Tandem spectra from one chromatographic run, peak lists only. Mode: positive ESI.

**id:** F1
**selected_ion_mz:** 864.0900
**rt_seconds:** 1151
      m/z       int
 720.3123      4089
 725.3049      6162
 776.7343      5693
 805.2422      5806
 817.8146      5190
 827.0314      3940
 829.3940      9409
 845.5690      5771
 846.6556      7183
 847.2959     10000
END

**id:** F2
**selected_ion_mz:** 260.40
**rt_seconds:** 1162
      m/z       int
 134.0871      2832
 175.1390      1969
 200.9783      5825
 202.9455      2949
 204.0680      4150
 224.2132      1913
 229.1467     10000
 242.2995      8701
 246.1834      2727
 257.0519      2568
END

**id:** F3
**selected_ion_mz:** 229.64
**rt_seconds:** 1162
      m/z       int
  87.9487      3247
 134.1239      2094
 147.1854      1736
 151.9969      1565
 173.1711      1494
 186.9738      1750
 198.0326     10000
 202.1344      4260
 211.2043      5723
 212.0438      1525
END

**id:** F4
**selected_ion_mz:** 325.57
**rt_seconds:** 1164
      m/z       int
 135.0278      2394
 166.1696       751
 169.0961       875
 193.9221       589
 266.1871      8521
 267.2213      1527
 279.1540     10000
 280.1237      1053
 297.2207      6445
 298.2047       941
END

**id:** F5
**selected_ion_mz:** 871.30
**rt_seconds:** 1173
      m/z       int
 593.4057      2141
 627.4208       450
 645.5277       452
 757.2925       750
 771.2784     10000
 835.3961      1407
 853.1881      4814
END

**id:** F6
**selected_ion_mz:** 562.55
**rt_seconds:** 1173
      m/z       int
 252.1785      5845
 455.5477      1880
 502.9302      2566
 516.2407      3181
 518.4200      3848
 519.4492      2373
 526.8669      1793
 532.2456      1633
 544.2819     10000
 545.4509      6245
END

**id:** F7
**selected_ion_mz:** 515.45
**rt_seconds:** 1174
      m/z       int
 185.0014     10000
 259.1783      7305
 308.0107       840
 341.7105       916
 353.3277      8188
 354.3920      1473
 376.2818      1030
 471.2938      1050
 486.1579      1385
 497.5705       921
END

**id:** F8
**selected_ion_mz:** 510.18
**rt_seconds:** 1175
      m/z       int
 183.9973     10000
 298.8415      5850
 396.4014      3372
 407.9547      4563
 423.0614      6865
 425.1711      3232
 467.2749      4370
 479.3974      7124
 483.2530      4836
 492.4530      9585
END

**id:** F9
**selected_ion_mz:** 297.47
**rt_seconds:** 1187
      m/z       int
 106.8810      2194
 135.1039      5161
 150.9665      2096
 166.1060     10000
 166.9638      1002
 169.0320      6621
 200.0549       920
 210.1599       599
 266.2847       751
 279.1469      3030
END

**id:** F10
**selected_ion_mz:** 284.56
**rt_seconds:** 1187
      m/z       int
  87.9798     10000
  88.9895       627
 102.0670      4009
 172.1635       535
 198.8352      1509
 226.1371       558
 240.2181       920
 251.7330       604
 266.0920      1559
 267.2749       816
END

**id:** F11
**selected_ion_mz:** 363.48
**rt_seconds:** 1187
      m/z       int
 150.9942      1511
 169.0392      1521
 232.0990      3020
 265.1250       559
 266.1143     10000
END

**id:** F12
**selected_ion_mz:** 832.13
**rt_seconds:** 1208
      m/z       int
 539.4149      2678
 552.2089      4531
 553.4346     10000
 555.1340      2512
 587.3358      8330
 588.4449      3064
 592.1337      2339
 715.5687      4382
 813.5527      6548
 814.5358      2849
END

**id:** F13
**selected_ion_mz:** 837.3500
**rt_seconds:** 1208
      m/z       int
 373.3881       491
 579.2079      1541
 581.3472      1449
 599.2618      3257
 611.3971     10000
 801.4751       680
 819.3182       545
END

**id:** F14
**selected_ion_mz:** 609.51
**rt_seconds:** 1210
      m/z       int
 515.3284       417
 531.3524      2390
 532.3194       796
 559.3010      1008
 577.2595       756
 591.2608     10000
 592.2427      3110
END

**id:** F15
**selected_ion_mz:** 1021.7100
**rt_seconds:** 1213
      m/z       int
 779.3069      2986
 786.4305      4165
 820.7097      4055
 870.5024      3789
 884.4529      3691
 905.8978      5479
 913.3051      2617
 983.3234      4919
 985.0098     10000
1004.7570      6885
END

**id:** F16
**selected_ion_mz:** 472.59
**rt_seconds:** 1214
      m/z       int
 144.1235       944
 236.1456     10000
 237.1664      1233
 311.2955      1692
 444.3350       659
 454.3736      3674
 455.3077       962
END

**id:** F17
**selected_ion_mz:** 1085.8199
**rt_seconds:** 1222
      m/z       int
 939.0790      1447
 939.7954     10000
 940.7184      5166
END

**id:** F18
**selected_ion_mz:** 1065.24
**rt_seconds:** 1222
      m/z       int
 737.2839      2590
 854.0583      1653
 860.5779      2437
 886.0487      3604
 886.7620      1650
 899.3094      2308
 917.6770      2859
 918.4200     10000
 948.3745      2496
1032.5035      1754
END

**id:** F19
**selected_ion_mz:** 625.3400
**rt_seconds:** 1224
      m/z       int
 521.3269      2313
 537.4868      1803
 538.3467      9946
 539.3358      2661
 565.2595      7202
 566.2715      3198
 581.3122      5234
 582.3573      1151
 607.2747     10000
 608.2595      2421
END

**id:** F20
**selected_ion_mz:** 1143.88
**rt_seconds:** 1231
      m/z       int
 996.0566       652
 997.0466      3120
 997.8452     10000
 998.7396      5278
1085.6742       580
END

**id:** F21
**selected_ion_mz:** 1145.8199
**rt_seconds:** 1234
      m/z       int
 997.9788      2075
 998.8221     10000
 999.7798      3054
1000.9183       692
END

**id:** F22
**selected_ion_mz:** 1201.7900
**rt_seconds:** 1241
      m/z       int
1054.0516       775
1054.9613      4585
1055.8551     10000
1056.8190      5498
1143.7462      1521
END

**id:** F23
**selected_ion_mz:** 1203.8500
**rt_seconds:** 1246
      m/z       int
1056.0879      2563
1056.8881     10000
1057.8173      3884
1058.9294       778
END

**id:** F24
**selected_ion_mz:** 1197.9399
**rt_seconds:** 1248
      m/z       int
 526.8333       699
 572.4745       714
 608.3777      1024
 609.2461      1317
 996.4637       725
1053.7217     10000
1079.4655       567
1085.4976      2141
1125.6331       988
1162.9022       814
END

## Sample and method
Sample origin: Hyalidium penicilliforme
Mass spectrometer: LTQ Advantage Max spectrometer
This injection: method: LTQ Advantage Max
Data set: Cyanobacteria, Hyalidium penicilliforme
